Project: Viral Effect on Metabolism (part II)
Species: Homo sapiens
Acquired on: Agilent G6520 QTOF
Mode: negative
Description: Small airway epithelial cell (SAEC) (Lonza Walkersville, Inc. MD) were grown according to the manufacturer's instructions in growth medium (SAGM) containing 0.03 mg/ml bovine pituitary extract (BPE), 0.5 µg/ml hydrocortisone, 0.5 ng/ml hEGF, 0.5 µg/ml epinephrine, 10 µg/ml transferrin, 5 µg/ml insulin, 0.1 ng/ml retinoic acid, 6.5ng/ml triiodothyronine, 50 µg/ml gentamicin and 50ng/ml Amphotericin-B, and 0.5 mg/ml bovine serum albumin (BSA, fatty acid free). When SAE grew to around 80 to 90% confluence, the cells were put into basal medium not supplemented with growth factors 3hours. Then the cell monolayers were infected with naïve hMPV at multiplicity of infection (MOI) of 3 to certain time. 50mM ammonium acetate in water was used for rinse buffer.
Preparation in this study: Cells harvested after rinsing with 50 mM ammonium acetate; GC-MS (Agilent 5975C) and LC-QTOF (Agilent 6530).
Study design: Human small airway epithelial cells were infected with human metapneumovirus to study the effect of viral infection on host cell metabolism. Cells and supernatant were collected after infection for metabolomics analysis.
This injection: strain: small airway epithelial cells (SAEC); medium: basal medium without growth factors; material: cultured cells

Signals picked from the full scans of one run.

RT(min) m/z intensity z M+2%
27.80 345.088 1.5e3 - -
27.80 315.253 7.6e2 - -
27.82 463.291 1.1e3 - -
27.82 207.200 1.1e3 - -
27.82 347.212 9.8e2 - -
27.82 318.258 8.2e2 - -
27.83 352.856 9.7e2 - -
27.83 477.321 8.7e2 - -
27.83 334.141 8.7e2 - -
27.83 194.979 8.5e2 - -
27.83 297.149 8.3e2 - -
27.85 583.349 1.0e3 - -
27.85 236.172 1.0e3 - -
27.85 446.276 9.9e2 - -
27.85 326.020 9.0e2 - -
27.87 261.058 1.1e3 - -
27.87 215.037 1.0e3 - -
27.87 263.105 8.4e2 - -
27.87 396.861 7.9e2 - -
27.88 344.995 1.2e3 - -
27.88 176.928 9.3e2 - -
27.90 423.096 8.4e2 - -
27.90 564.340 8.1e2 - -
27.92 351.092 1.3e3 - -
27.92 293.174 8.7e2 - -
27.92 210.970 7.9e2 - -
27.93 241.216 1.3e3 - -
27.93 445.288 9.2e2 - -
27.95 211.065 1.1e3 - -
27.97 391.243 1.3e3 - -
27.97 297.155 9.1e2 - -
27.97 337.897 8.0e2 - -
27.98 318.147 1.1e3 - -
27.98 198.953 9.7e2 - -
27.98 489.295 9.4e2 - -
28.00 345.001 1.5e3 - -
28.00 473.286 1.4e3 - -
28.00 325.185 9.0e2 - -
28.00 635.365 8.9e2 - -
28.00 480.970 8.6e2 - -
28.03 755.457 1.2e3 - -
28.03 263.100 8.5e2 - -
28.07 365.245 1.0e3 - -
28.08 254.023 8.0e2 - -
28.12 366.052 9.3e2 - -
28.12 215.034 7.9e2 - -
28.13 286.100 1.2e3 - -
28.13 396.861 1.0e3 - -
28.13 145.031 9.4e2 - -
28.15 356.994 1.3e3 - -
28.15 352.035 1.1e3 - -
28.15 254.140 8.3e2 - -
28.17 476.327 1.0e3 - -
28.17 304.172 1.0e3 - -
28.17 477.315 7.8e2 - -
28.18 462.288 8.7e2 - -
28.18 236.177 8.3e2 - -
28.22 430.979 8.4e2 - -
28.22 269.245 8.2e2 - -
28.23 419.250 8.8e2 - -
28.25 402.995 9.2e2 - -
28.25 257.924 9.0e2 - -
28.27 352.855 1.1e3 - -
28.27 396.866 8.8e2 - -
28.27 462.276 8.5e2 - -
28.27 480.966 8.3e2 - -
28.27 487.281 8.3e2 - -
28.28 361.190 1.1e3 - -
28.28 194.057 8.3e2 - -
28.30 365.251 1.4e3 - -
28.30 364.888 1.2e3 - -
28.30 286.104 1.1e3 - -
28.30 166.024 9.6e2 - -
28.30 236.173 8.5e2 - -
28.30 489.302 8.5e2 - -
28.32 341.026 1.1e3 - -
28.33 114.927 8.0e2 - -
28.35 271.027 1.3e3 - -
28.35 345.087 1.2e3 - -
28.35 365.240 1.2e3 - -
28.35 475.300 1.1e3 - -
28.35 248.046 1.1e3 - -
28.35 145.033 7.8e2 - -
28.37 271.084 1.4e3 - -
28.38 196.993 1.3e3 - -
28.38 261.126 1.0e3 - -
28.38 489.295 8.1e2 - -
28.38 274.880 7.8e2 - -
28.40 205.054 1.7e3 - -
28.40 459.305 1.4e3 - -
28.40 307.010 1.4e3 - -
28.40 195.035 1.2e3 - -
28.40 344.995 1.1e3 - -
28.40 706.993 1.1e3 - -
28.42 263.103 9.6e2 - -
28.43 304.169 1.1e3 - -
28.43 446.271 8.9e2 - -
28.43 178.983 8.1e2 - -
28.45 609.353 1.4e3 - -
28.45 780.028 9.3e2 - -
